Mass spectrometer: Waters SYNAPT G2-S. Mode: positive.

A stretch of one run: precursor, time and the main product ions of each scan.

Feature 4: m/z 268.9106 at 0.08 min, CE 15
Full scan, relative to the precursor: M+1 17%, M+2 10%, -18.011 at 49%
50-100% at m/z 228.1093, 210.8798, 224.9138, 241.1578, 171.8600, 162.9104, 209.8722, 228.8864, 210.9372, 162.9253, 177.1052, 191.8798, 250.0556, 116.9300, 192.8733, 233.8622, 182.9345.
15-50% at m/z 212.8689, 211.8812, 182.9401, 170.1651, 235.8283, 167.9147, 240.9289, 212.8749, 205.8642, 223.0437, 235.2962.

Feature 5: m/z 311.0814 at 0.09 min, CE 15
50-100% at m/z 209.8718, 210.8811.
15-50% at m/z 251.9001, 250.8963, 209.8783, 250.9035, 227.8842, 210.8714, 211.8725, 192.8707, 136.0633, 245.8932, 158.0058, 225.1418, 189.8430, 228.8902.
0-15% at m/z 210.8647, 225.8873, 187.8356, 228.8817, 133.8938, 173.8685, 278.7852, 153.9831, 232.8259, 224.8564, 252.9036, 287.9160.

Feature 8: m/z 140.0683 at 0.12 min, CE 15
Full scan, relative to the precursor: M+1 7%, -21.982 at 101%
50-100% at m/z 131.8889, 129.2959, 133.6056.

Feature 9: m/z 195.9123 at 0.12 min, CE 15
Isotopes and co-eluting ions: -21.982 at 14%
50-100% at m/z 120.9540, 138.9509, 107.0473, 156.9156.
15-50% at m/z 116.9323, 159.8989, 115.0565, 124.8929, 138.9638, 132.9058, 122.9444, 119.0868, 106.9531, 149.9074, 138.9589.

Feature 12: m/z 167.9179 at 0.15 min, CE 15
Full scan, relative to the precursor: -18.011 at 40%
50-100% at m/z 153.0698, 132.9018.
15-50% at m/z 105.9475.

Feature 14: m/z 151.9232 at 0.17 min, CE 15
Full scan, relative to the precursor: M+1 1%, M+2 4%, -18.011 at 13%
50-100% at m/z 116.9299, 125.0971, 132.8589, 133.4564.

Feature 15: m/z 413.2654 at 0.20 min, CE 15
50-100% at m/z 172.8901, 140.0685, 224.8400, 298.8380, 277.8342, 316.8131, 395.7567.
15-50% at m/z 413.2676, 265.8101, 249.8380, 267.8093, 341.0635, 302.7748, 266.7981, 293.8231, 262.8646, 278.8253, 266.1802, 299.8460, 305.8017, 327.8059, 398.8582, 164.9317, 250.8464, 330.8488, 282.8100, 284.8572, 265.8033.

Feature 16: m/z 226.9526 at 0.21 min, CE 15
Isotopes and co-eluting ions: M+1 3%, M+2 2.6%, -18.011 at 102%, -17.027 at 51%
50-100% at m/z 149.9051, 132.9038.
15-50% at m/z 150.9172, 134.8977, 180.9081, 134.9063, 157.8987, 185.0750, 157.8877, 140.9108, 170.9142, 106.0641, 127.0340.
0-15% at m/z 167.9179, 169.1715, 154.8814, 185.8848, 156.8966, 187.8751.

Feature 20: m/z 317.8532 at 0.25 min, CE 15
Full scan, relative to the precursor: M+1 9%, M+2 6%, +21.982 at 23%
50-100% at m/z 242.1230, 116.9295, 219.7989, 262.8150.
15-50% at m/z 172.8643, 230.8840, 237.9338, 110.8974, 252.8947, 192.8833, 216.8911, 150.9144, 182.2185, 220.2300, 279.8541, 115.9588, 138.9131, 173.8685, 175.8506, 215.8282, 228.9253, 231.1130, 232.9120, 191.8208, 203.0423, 264.8757, 275.0573, 193.8411.

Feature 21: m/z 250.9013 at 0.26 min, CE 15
50-100% at m/z 132.9042, 175.9010, 103.0003, 107.0860, 192.0849, 190.9323, 212.9197, 145.0891.
15-50% at m/z 195.0963, 123.9588, 156.1467, 169.9161, 150.9170, 196.9383, 128.8961, 133.9165, 164.8755, 200.8930, 175.8365, 133.9095, 146.9217, 150.1002, 151.9184, 192.9148, 212.8849, 154.9018, 171.8528, 172.8829.

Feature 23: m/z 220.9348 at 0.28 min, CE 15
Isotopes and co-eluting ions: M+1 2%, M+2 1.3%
50-100% at m/z 133.9127, 132.9034.
15-50% at m/z 131.9194, 167.0894, 168.9254, 209.0139, 116.9088, 218.0942, 153.9109, 124.9126, 133.9040, 111.8925, 207.0291, 156.8897, 153.9325, 190.9987, 107.0631, 169.8885.
0-15% at m/z 129.9018, 132.1043.

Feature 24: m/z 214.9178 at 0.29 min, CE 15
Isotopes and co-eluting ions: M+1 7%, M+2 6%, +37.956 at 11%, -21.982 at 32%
50-100% at m/z 109.9910, 168.0647, 119.9673, 114.9186, 162.9393.
15-50% at m/z 136.9305, 134.9450, 132.9019, 158.9289.

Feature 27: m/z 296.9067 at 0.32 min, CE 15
50-100% at m/z 227.8836, 189.8689, 209.8754, 171.8594, 190.8500, 255.8792, 210.8793, 158.9275.
15-50% at m/z 184.0193, 228.9064, 228.0874, 234.8646, 263.8861, 173.8690, 224.0190, 180.9407, 189.8568, 150.9627, 115.9437, 124.0065, 140.9230, 215.8314, 237.8834, 172.8643, 209.8693, 262.8219, 117.0659, 192.8718.

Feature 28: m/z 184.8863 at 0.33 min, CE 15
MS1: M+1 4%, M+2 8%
50-100% at m/z 167.9182, 149.9080, 156.9624, 132.9019, 157.9398.
15-50% at m/z 177.0723, 129.0698, 122.9571, 132.9070, 124.9597, 135.8422, 122.9519.

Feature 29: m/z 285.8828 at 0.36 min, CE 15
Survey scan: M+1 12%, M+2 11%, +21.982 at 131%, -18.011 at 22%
50-100% at m/z 209.8742.
15-50% at m/z 227.8855, 210.8795.
0-15% at m/z 210.8698, 207.8758, 170.8615, 249.0498, 192.8684, 216.8907, 211.8707, 134.9418, 157.0320, 252.8998, 248.8936, 202.8463, 229.8853, 231.8889, 192.8772, 128.1255, 132.9026, 160.8666, 233.0844, 197.0856, 194.8704, 194.9222, 226.9025, 268.9200, 144.8660.

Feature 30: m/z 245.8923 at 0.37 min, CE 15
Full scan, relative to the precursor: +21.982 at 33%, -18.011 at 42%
50-100% at m/z 149.9262, 212.8888, 174.9574, 177.9147, 157.9235, 198.9257, 112.8996, 208.9197, 136.0607.
15-50% at m/z 164.9262, 120.9534, 145.9089, 132.9068, 182.9204, 220.1454, 209.8754, 100.9247, 116.9311, 130.0662, 152.8702, 182.9376, 149.9078.

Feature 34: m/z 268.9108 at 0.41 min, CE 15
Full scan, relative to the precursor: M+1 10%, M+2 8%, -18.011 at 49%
50-100% at m/z 210.8829.
15-50% at m/z 174.8995, 112.9027, 206.9007, 121.1048, 182.9317, 163.9238, 231.8911, 156.8932, 242.1145, 250.9065, 205.8798, 222.8846, 136.0649, 188.9095, 130.9268, 180.9270, 181.8643, 209.8849, 209.8772, 186.8724, 152.9131, 172.0776, 160.8786, 164.0930, 189.8820, 192.8670, 228.8876.

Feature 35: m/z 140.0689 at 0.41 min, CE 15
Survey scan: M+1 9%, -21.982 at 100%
50-100% at m/z 140.0683.

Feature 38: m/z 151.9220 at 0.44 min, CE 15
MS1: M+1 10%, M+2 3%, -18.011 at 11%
50-100% at m/z 107.0017, 140.9887, 118.9212, 116.9347.
15-50% at m/z 131.0137.

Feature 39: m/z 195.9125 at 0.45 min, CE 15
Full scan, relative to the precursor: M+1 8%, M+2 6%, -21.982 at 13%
50-100% at m/z 136.9354, 138.9627.
15-50% at m/z 115.0211, 139.8665, 152.0607, 130.9786, 181.0501, 190.8844, 120.9534, 136.8973, 132.9064.

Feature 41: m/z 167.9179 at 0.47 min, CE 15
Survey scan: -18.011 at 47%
50-100% at m/z 114.9298, 111.9369.
15-50% at m/z 132.9038, 151.0566, 116.9332, 122.9613.

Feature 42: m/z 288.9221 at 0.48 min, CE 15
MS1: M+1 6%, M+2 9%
50-100% at m/z 220.9300, 112.9242, 238.8637, 209.8733, 128.8719, 211.8771, 222.8460, 228.8823, 175.8801, 213.8680, 233.8349.
15-50% at m/z 231.0698, 234.2969, 245.8946, 129.8727, 220.9025, 244.8547, 140.9108, 128.8960, 210.8645, 192.8681, 211.8659, 127.8882, 203.0118, 206.8532, 229.8907, 132.9042, 173.8556.

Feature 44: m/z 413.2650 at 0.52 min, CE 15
50-100% at m/z 359.7925, 200.8790, 355.7607, 269.0248, 120.0102, 316.8349, 396.8649, 374.7560, 245.8464, 339.8332, 282.8026, 310.8080, 357.7663, 311.7915, 269.8805, 297.8105, 300.8203.
15-50% at m/z 326.0718, 337.7615, 136.0598, 231.8610, 299.1106, 249.8317, 260.8574, 395.7834, 204.8306, 223.8527, 260.7986.

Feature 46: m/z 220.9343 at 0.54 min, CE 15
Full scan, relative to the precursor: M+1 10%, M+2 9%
50-100% at m/z 133.9111, 132.9035.
15-50% at m/z 141.8634, 111.8902, 150.9134, 134.9117, 138.9145, 154.9324.
0-15% at m/z 147.9111, 164.9872, 206.0126.

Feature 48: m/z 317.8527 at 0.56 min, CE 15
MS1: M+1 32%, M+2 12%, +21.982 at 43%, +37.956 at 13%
50-100% at m/z 231.8418, 245.0934, 211.8715, 250.8432.
15-50% at m/z 216.8312, 168.8733, 172.8583, 201.8575, 232.8374, 299.8818, 230.8704, 217.9008, 254.8441, 126.0277, 230.8339, 254.8509, 208.8539, 230.8483, 156.8618, 178.0711, 212.8090, 213.8805, 198.8689, 195.7965, 209.8702, 216.2566, 233.1770, 236.9409.

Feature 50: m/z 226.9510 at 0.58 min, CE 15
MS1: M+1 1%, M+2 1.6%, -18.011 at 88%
50-100% at m/z 149.9086, 149.9041, 132.9051, 150.9143.
15-50% at m/z 148.0522, 189.0872, 114.1079, 169.9223, 189.9110, 133.9005, 125.0910, 167.9203, 130.9260, 105.0330.
0-15% at m/z 159.0791, 200.0986, 124.8785, 167.9145, 133.9102, 133.1573, 134.9114, 111.9399.

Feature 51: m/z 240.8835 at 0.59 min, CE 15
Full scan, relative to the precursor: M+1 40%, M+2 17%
50-100% at m/z 223.9037, 172.8642, 222.9095, 113.9665, 190.2083.
15-50% at m/z 184.9384, 193.1960, 182.8719, 185.9582, 134.9073, 165.9993, 228.0597, 140.8712, 143.0821, 156.8678, 132.9037, 168.9261.

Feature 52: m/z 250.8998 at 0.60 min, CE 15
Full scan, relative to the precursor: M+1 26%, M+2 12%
50-100% at m/z 149.9074, 132.9066, 150.9089.
15-50% at m/z 151.9281, 206.1313, 133.1538, 133.9070, 186.9126, 136.0665, 181.9341, 147.9274, 173.8789, 168.9185, 134.9108, 185.1852, 190.8247, 248.0992, 117.8665, 235.1238, 134.9171, 133.9019.
0-15% at m/z 150.9142.

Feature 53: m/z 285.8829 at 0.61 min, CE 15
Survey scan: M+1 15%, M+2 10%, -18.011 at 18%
50-100% at m/z 209.8739.
15-50% at m/z 128.8731, 126.8744.
0-15% at m/z 213.1337, 210.8782, 208.9025, 177.8769, 229.8930, 130.9057, 271.0810, 162.8794, 192.8694, 205.9199, 156.8913, 191.8624, 230.8372, 231.0927, 209.9102, 114.8782, 239.8774, 198.8289, 206.8447, 248.8564, 248.9027, 172.8570, 201.8653, 208.2620, 254.2077.

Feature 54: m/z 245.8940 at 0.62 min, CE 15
50-100% at m/z 203.0840, 234.2938, 132.9055, 117.0573.
15-50% at m/z 185.8859, 193.8618, 136.0626, 209.8721, 144.9936, 150.9142, 202.0749, 212.8860, 130.8942, 138.9041.

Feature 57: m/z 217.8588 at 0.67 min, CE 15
50-100% at m/z 201.0437, 118.1310, 174.1164, 106.0318, 192.0948, 173.0768, 132.9049.
15-50% at m/z 143.0883, 202.0780.

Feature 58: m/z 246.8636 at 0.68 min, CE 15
50-100% at m/z 174.0806, 138.0920.

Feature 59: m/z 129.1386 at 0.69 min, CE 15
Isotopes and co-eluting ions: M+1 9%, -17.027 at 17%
50-100% at m/z 112.0992, 114.0383.

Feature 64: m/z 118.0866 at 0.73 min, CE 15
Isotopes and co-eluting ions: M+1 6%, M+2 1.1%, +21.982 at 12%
50-100% at m/z 118.0852.

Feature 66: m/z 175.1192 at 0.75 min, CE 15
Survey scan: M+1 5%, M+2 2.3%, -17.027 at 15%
50-100% at m/z 130.0989.

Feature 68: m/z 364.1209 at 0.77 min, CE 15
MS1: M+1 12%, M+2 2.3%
50-100% at m/z 143.0330, 364.1236.
15-50% at m/z 194.0146, 244.0745, 244.0815, 305.0886, 221.8202, 347.1000, 276.1495.
0-15% at m/z 144.0385, 305.0831, 125.0006, 160.1202, 271.1315, 185.0424, 251.1487, 362.1789, 245.0592, 286.1035, 151.0351, 329.0999, 132.0151, 255.9442, 350.7953, 231.9016, 238.9714, 161.1494, 124.0364.

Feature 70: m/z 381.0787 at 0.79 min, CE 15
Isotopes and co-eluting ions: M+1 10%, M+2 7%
50-100% at m/z 127.0372, 205.9741, 201.0435, 213.1603.
15-50% at m/z 270.1212, 140.9724, 293.0053, 280.0944.

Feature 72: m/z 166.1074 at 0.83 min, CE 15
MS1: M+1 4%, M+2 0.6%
50-100% at m/z 122.9553.
15-50% at m/z 150.0246.

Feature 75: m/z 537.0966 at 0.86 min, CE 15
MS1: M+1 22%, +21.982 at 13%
50-100% at m/z 136.0624.
15-50% at m/z 437.1510.
0-15% at m/z 293.0982, 177.0333, 137.0654, 261.1263, 428.0361, 231.0437, 410.0246, 508.0053, 142.0869, 130.0506, 119.0355, 184.0982, 114.0380, 507.9953, 131.0462, 312.0489, 438.1505, 185.0375, 159.0579, 288.0649, 259.1101, 292.0918, 130.0322, 294.1013, 181.0596, 439.1519.

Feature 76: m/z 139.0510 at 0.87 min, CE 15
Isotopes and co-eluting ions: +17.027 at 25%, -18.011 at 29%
50-100% at m/z 121.0450, 132.9316.

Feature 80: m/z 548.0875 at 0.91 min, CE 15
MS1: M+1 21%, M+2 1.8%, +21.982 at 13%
50-100% at m/z 136.0621.
15-50% at m/z 334.0302, 437.1552, 312.0466, 314.9657, 142.0871, 296.9555, 200.9328, 293.1005.
0-15% at m/z 432.0074, 486.1059, 437.1462, 357.0688, 413.0590, 131.0466, 293.0946, 428.0323, 288.0630, 459.1307, 331.0604, 330.0598, 107.9193, 214.0737, 315.0792, 216.0757, 184.0992, 415.0533, 137.0662.

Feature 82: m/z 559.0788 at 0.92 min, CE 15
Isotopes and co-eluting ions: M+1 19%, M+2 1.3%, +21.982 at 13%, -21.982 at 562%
50-100% at m/z 136.0625.
15-50% at m/z 450.0168, 314.9599, 338.3267, 158.0480, 223.0704, 347.0861, 413.0555, 428.0423, 299.1890, 430.2774, 523.3991, 240.9837, 388.1153, 266.8804, 437.1450, 222.9138.
0-15% at m/z 257.0897, 334.0286, 124.9366, 539.1017, 416.9118, 482.2719, 292.0958, 315.7211, 312.1733, 396.1909, 334.0367.

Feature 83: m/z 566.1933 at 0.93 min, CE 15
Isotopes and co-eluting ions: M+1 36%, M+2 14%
50-100% at m/z 303.0357.
15-50% at m/z 315.0770, 536.7042, 437.1458, 302.8802, 293.1012, 463.2213, 309.8588, 136.0617, 124.9377, 513.3287, 236.9706, 235.0033, 260.1145, 405.1122, 100.0866, 213.1671, 445.3798, 199.1460, 253.0434, 291.9470, 348.9957, 439.0167.
0-15% at m/z 463.2100, 124.0518, 499.7685, 481.2213, 540.0309.

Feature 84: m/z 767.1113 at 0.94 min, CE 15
50-100% at m/z 424.3252, 290.7207, 410.0287.
15-50% at m/z 261.1294, 475.4680, 743.5452, 286.1626, 256.8558, 371.2229, 348.0817, 215.1225, 570.1555, 428.0322, 625.3221, 128.9532, 363.8536, 444.1524, 570.1820, 395.9217, 412.7946, 493.9786, 557.9325, 301.0833, 166.0887, 430.7698, 577.0195, 643.1227, 663.6514.

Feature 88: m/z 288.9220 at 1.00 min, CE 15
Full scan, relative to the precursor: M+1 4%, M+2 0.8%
50-100% at m/z 128.8926, 126.0379, 162.9136, 132.9018, 198.8969, 230.9868, 128.8664, 158.0968.
15-50% at m/z 219.8625, 259.9212, 187.8717, 129.0674, 221.1287, 230.9165, 192.8712, 208.8994, 212.8712, 128.8729, 142.8585, 173.8664, 212.8663, 129.0898, 165.8846, 185.0043, 231.8586, 233.8295, 206.8705.

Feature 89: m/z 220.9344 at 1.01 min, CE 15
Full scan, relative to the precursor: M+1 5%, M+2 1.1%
50-100% at m/z 111.8939, 141.0114, 187.0876, 131.0664, 190.9978, 133.9084, 136.9945, 216.0508, 133.1044.

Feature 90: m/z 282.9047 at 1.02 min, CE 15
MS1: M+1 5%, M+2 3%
50-100% at m/z 192.8691, 172.8614, 167.8675, 195.8823.
15-50% at m/z 178.9659, 177.8916, 209.8732, 180.8508, 196.9762, 209.9565, 180.9661, 222.9137, 113.0599, 134.9403, 239.1016, 112.9213, 157.8919, 208.8856, 208.9181, 133.8781, 208.9046, 154.8869, 178.8668, 215.8926, 221.0743, 225.8763, 219.8654, 110.0750.

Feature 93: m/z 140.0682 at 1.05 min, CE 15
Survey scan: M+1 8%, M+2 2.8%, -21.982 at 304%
50-100% at m/z 133.8980.

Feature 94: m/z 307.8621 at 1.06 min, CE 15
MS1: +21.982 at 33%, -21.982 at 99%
50-100% at m/z 209.8749.
15-50% at m/z 227.8871, 240.8858, 228.8833, 163.0193, 147.0232.
0-15% at m/z 141.0685, 168.0621, 211.8749, 120.0799, 213.0076, 234.8454, 246.0319, 132.8880, 229.2327, 218.8926, 156.1214, 250.8408, 250.9028, 118.9952, 250.8748, 250.8965, 171.8600, 183.0311, 236.8968, 205.8624, 222.9030, 227.2860.

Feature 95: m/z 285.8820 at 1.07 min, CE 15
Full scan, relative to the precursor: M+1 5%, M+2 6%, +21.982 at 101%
50-100% at m/z 209.8753.
15-50% at m/z 110.9467, 252.9107, 128.8707, 248.2433, 201.8861, 226.0772, 172.8618, 134.9424, 211.8592, 197.9760, 205.8798, 222.9107, 156.8923, 245.8903.
0-15% at m/z 176.8612, 200.9221, 250.9300, 136.9394, 169.9068, 136.9292, 184.8492, 193.8695, 126.8773, 178.9698, 192.8667.

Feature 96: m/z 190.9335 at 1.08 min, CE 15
50-100% at m/z 156.1372, 107.0483, 174.1492, 132.9043, 135.0043, 105.0734, 175.1504.
15-50% at m/z 129.9010, 151.0812, 148.1243, 150.9187, 133.8949, 150.9122, 139.1284, 173.9335, 106.0671.
